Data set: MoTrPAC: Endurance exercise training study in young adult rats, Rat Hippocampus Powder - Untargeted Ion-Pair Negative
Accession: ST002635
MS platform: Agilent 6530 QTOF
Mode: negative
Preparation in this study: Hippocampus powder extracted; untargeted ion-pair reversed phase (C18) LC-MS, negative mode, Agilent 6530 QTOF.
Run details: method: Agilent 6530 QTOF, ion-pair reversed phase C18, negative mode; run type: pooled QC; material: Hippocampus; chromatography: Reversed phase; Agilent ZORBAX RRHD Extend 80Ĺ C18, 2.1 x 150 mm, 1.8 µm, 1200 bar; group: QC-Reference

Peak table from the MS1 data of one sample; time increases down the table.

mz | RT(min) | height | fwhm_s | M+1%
650.916 | 0.18 | 1.2e3 | 17 | -
1157.976 | 0.20 | 1.9e3 | 4 | -
1079.937 | 0.20 | 1.9e3 | 5 | -
634.911 | 0.20 | 8.7e2 | 8 | -
732.911 | 0.22 | 1.1e3 | 10 | -
690.914 | 0.22 | 1.0e3 | 40 | -
510.938 | 0.23 | 1.0e3 | 12 | -
482.980 | 0.23 | 8.7e2 | 5 | -
456.996 | 0.25 | 1.4e3 | 5 | -
492.945 | 0.25 | 1.2e3 | 5 | -
680.960 | 0.27 | 8.7e2 | 13 | -
696.926 | 0.28 | 1.0e3 | 16 | -
310.203 | 0.30 | 2.6e3 | 6 | -
234.976 | 0.30 | 1.6e3 | 16 | -
538.996 | 0.33 | 1.3e3 | 24 | -
622.969 | 0.33 | 1.2e3 | 9 | -
545.005 | 0.33 | 8.3e2 | 9 | -
576.934 | 0.35 | 1.4e3 | 42 | -
340.994 | 0.35 | 9.6e2 | 43 | -
594.933 | 0.35 | 8.4e2 | 10 | -
396.981 | 0.35 | 8.3e2 | 9 | -
558.964 | 0.37 | 1.2e3 | 13 | -
734.916 | 0.40 | 1.2e3 | 37 | -
528.906 | 0.40 | 8.5e2 | 15 | -
416.979 | 0.42 | 1.7e3 | 5 | -
554.969 | 0.42 | 1.4e3 | 15 | -
628.873 | 0.42 | 1.2e3 | 36 | -
214.181 | 0.42 | 9.5e2 | 20 | -
634.927 | 0.42 | 9.4e2 | 8 | -
734.902 | 0.42 | 9.2e2 | 9 | -
834.893 | 0.42 | 9.0e2 | 5 | -
574.950 | 0.43 | 1.3e3 | 22 | -
614.914 | 0.45 | 1.6e3 | 8 | -
554.878 | 0.45 | 9.3e2 | 6 | -
740.925 | 0.45 | 8.7e2 | 28 | -
632.888 | 0.48 | 1.3e3 | 16 | -
492.949 | 0.48 | 9.1e2 | 10 | -
398.984 | 0.50 | 1.1e3 | 7 | -
650.904 | 0.50 | 8.6e2 | 6 | -
716.929 | 0.51 | 9.3e2 | 13 | -
720.959 | 0.53 | 8.7e2 | 8 | -
545.006 | 0.55 | 1.1e3 | 8 | -
482.981 | 0.55 | 1.0e3 | 20 | -
676.938 | 0.55 | 8.9e2 | 16 | -
678.951 | 0.56 | 9.7e2 | 13 | -
730.927 | 0.56 | 8.4e2 | 15 | -
816.922 | 0.58 | 1.2e3 | 7 | -
650.929 | 0.58 | 9.9e2 | 9 | -
636.887 | 0.60 | 1.1e3 | 11 | -
562.987 | 0.65 | 9.6e2 | 14 | -
546.987 | 0.65 | 9.4e2 | 17 | -
732.929 | 0.65 | 9.1e2 | 8 | -
700.914 | 0.66 | 8.4e2 | 5 | -
630.878 | 0.66 | 8.3e2 | 5 | -
658.937 | 0.68 | 1.7e3 | 38 | -
492.946 | 0.70 | 1.3e3 | 20 | -
510.936 | 0.70 | 1.2e3 | 44 | -
674.941 | 0.71 | 1.3e3 | 35 | -
558.962 | 0.71 | 1.1e3 | 10 | -
698.936 | 0.73 | 1.3e3 | 38 | -
634.886 | 0.73 | 1.2e3 | 16 | -
552.887 | 0.73 | 1.0e3 | 8 | -
368.913 | 0.73 | 8.8e2 | 11 | -
834.854 | 0.75 | 8.6e2 | 14 | -
700.930 | 0.78 | 1.1e3 | 16 | -
61.989 | 0.80 | 1.4e3 | 6 | -
592.940 | 0.80 | 1.2e3 | 32 | -
390.966 | 0.80 | 8.4e2 | 19 | -
696.923 | 0.81 | 1.1e3 | 18 | -
622.973 | 0.81 | 9.8e2 | 32 | -
158.939 | 0.83 | 2.1e3 | 10 | -
552.891 | 0.83 | 1.2e3 | 10 | -
736.902 | 0.83 | 9.0e2 | 15 | -
528.904 | 0.83 | 8.9e2 | 17 | -
540.970 | 0.85 | 1.1e3 | 26 | -
632.955 | 0.85 | 9.7e2 | 14 | -
716.888 | 0.88 | 9.0e2 | 18 | -
532.922 | 0.90 | 1.2e3 | 14 | -
636.877 | 0.90 | 9.1e2 | 8 | -
116.929 | 0.91 | 2.4e3 | 22 | -
618.921 | 0.91 | 1.3e3 | 29 | -
756.943 | 0.91 | 8.6e2 | 45 | -
610.906 | 0.93 | 1.4e3 | 20 | -
216.854 | 0.93 | 1.0e3 | 8 | -
614.928 | 0.95 | 1.0e3 | 9 | -
1037.931 | 0.96 | 2.1e3 | 27 | -
792.996 | 1.00 | 3.4e3 | 5 | -
1062.996 | 1.01 | 3.0e3 | 4 | -
875.000 | 1.01 | 2.9e3 | 4 | -
988.961 | 1.01 | 2.7e3 | 4 | -
782.945 | 1.01 | 1.3e3 | 5 | -
792.008 | 1.03 | 2.6e3 | 4 | -
560.979 | 1.03 | 2.5e3 | 14 | -
1055.993 | 1.03 | 1.8e3 | 9 | -
807.988 | 1.03 | 1.7e3 | 5 | -
447.032 | 1.05 | 2.8e3 | 9 | -
822.963 | 1.05 | 2.7e3 | 12 | -
1171.006 | 1.05 | 1.6e3 | 12 | -
1148.924 | 1.06 | 1.7e3 | 6 | -
698.927 | 1.08 | 2.6e3 | 5 | -
1139.965 | 1.08 | 2.4e3 | 10 | -
1049.973 | 1.08 | 2.4e3 | 10 | 115
1119.015 | 1.08 | 2.2e3 | 8 | -
969.026 | 1.10 | 3.4e3 | 6 | -
903.000 | 1.10 | 3.3e3 | 6 | 60
981.094 | 1.10 | 3.0e3 | 6 | -
944.507 | 1.10 | 2.9e3 | 5 | -
915.066 | 1.10 | 2.9e3 | 6 | -
1098.962 | 1.10 | 2.7e3 | 6 | -
944.985 | 1.10 | 2.7e3 | 9 | -
1035.495 | 1.10 | 2.7e3 | 5 | -
751.062 | 1.10 | 2.6e3 | 6 | -
876.905 | 1.10 | 2.5e3 | 5 | -
1181.460 | 1.10 | 2.5e3 | 7 | -
1101.516 | 1.10 | 2.2e3 | 6 | -
614.926 | 1.10 | 2.2e3 | 5 | -
1161.068 | 1.10 | 2.1e3 | 4 | -
1057.956 | 1.10 | 2.0e3 | 6 | -
571.083 | 1.10 | 1.8e3 | 6 | -
918.975 | 1.10 | 1.7e3 | 5 | -
1185.026 | 1.10 | 1.6e3 | 5 | -
1187.003 | 1.10 | 1.5e3 | 5 | -
1177.040 | 1.10 | 1.4e3 | 5 | -
899.092 | 1.11 | 3.1e3 | 6 | -
1092.527 | 1.11 | 2.8e3 | 6 | -
1001.477 | 1.11 | 2.7e3 | 5 | 134
997.068 | 1.11 | 2.5e3 | 6 | -
1051.529 | 1.11 | 2.4e3 | 6 | -
887.020 | 1.11 | 2.3e3 | 6 | -
1063.097 | 1.11 | 2.3e3 | 6 | -
1079.068 | 1.11 | 2.2e3 | 4 | -
1183.521 | 1.11 | 2.2e3 | 6 | 162
883.120 | 1.11 | 2.0e3 | 6 | -
969.529 | 1.11 | 1.9e3 | 6 | -
794.903 | 1.11 | 1.9e3 | 5 | -
669.060 | 1.11 | 1.8e3 | 4 | -
1013.037 | 1.11 | 1.8e3 | 6 | -
391.105 | 1.11 | 1.7e3 | 5 | -
1019.516 | 1.11 | 1.6e3 | 6 | -
801.118 | 1.13 | 3.1e3 | 6 | -
681.087 | 1.13 | 2.5e3 | 6 | -
849.037 | 1.13 | 1.6e3 | 6 | -
619.017 | 1.15 | 2.8e3 | 6 | -
1029.026 | 1.15 | 2.7e3 | 6 | -
1162.005 | 1.15 | 2.7e3 | 8 | -
1080.005 | 1.15 | 2.6e3 | 8 | -
886.947 | 1.15 | 2.5e3 | 10 | -
1178.998 | 1.15 | 2.3e3 | 12 | -
537.016 | 1.15 | 2.2e3 | 7 | -
1012.973 | 1.16 | 2.8e3 | 8 | -
236.065 | 1.18 | 2.8e3 | 4 | -
595.036 | 1.18 | 2.6e3 | 9 | -
740.965 | 1.18 | 2.4e3 | 12 | -
316.117 | 1.23 | 2.9e3 | 5 | -
331.127 | 1.23 | 2.1e3 | 3 | -
361.139 | 1.23 | 1.7e3 | 4 | -
131.046 | 1.23 | 1.2e3 | 6 | -
214.049 | 1.25 | 2.7e3 | 7 | -
528.107 | 1.25 | 2.5e3 | 4 | -
573.219 | 1.25 | 1.3e3 | 4 | -
589.093 | 1.26 | 3.3e3 | 4 | -
771.061 | 1.26 | 3.1e3 | 3 | -
521.034 | 1.26 | 3.0e3 | 4 | -
1138.267 | 1.26 | 2.8e3 | 4 | -
1008.180 | 1.26 | 2.6e3 | 4 | -
653.122 | 1.26 | 2.1e3 | 4 | -
778.137 | 1.26 | 2.1e3 | 4 | -
896.076 | 1.26 | 2.1e3 | 4 | -
903.152 | 1.26 | 1.9e3 | 4 | -
971.206 | 1.26 | 1.9e3 | 3 | -
721.180 | 1.26 | 1.8e3 | 4 | -
646.047 | 1.26 | 1.7e3 | 4 | -
1096.222 | 1.26 | 1.6e3 | 4 | -
1020.329 | 1.26 | 1.0e3 | 4 | -
375.153 | 1.26 | 9.8e2 | 4 | -
919.119 | 1.26 | 8.3e2 | 4 | -
741.145 | 1.28 | 2.9e3 | 4 | -
873.232 | 1.28 | 1.9e3 | 4 | -
374.036 | 1.28 | 1.6e3 | 5 | -
1014.254 | 1.28 | 1.2e3 | 5 | -
1002.106 | 1.28 | 9.8e2 | 4 | -
115.921 | 1.28 | 9.3e2 | 6 | -
887.222 | 1.30 | 3.0e3 | 3 | -
762.208 | 1.30 | 2.6e3 | 4 | -
242.961 | 1.30 | 2.1e3 | 4 | -
1012.238 | 1.30 | 2.0e3 | 4 | -
543.164 | 1.30 | 2.0e3 | 6 | -
325.125 | 1.30 | 1.8e3 | 7 | -
491.114 | 1.30 | 1.2e3 | 4 | -
132.924 | 1.30 | 1.1e3 | 6 | -
380.092 | 1.30 | 1.1e3 | 4 | -
537.004 | 1.30 | 8.9e2 | 4 | -
433.055 | 1.30 | 8.7e2 | 6 | -
466.121 | 1.30 | 8.3e2 | 7 | -
636.176 | 1.31 | 2.8e3 | 3 | -
387.165 | 1.31 | 2.7e3 | 3 | -
667.160 | 1.31 | 2.5e3 | 4 | -
669.200 | 1.31 | 1.8e3 | 6 | -
346.092 | 1.31 | 1.6e3 | 13 | -
547.170 | 1.33 | 3.3e3 | 4 | -
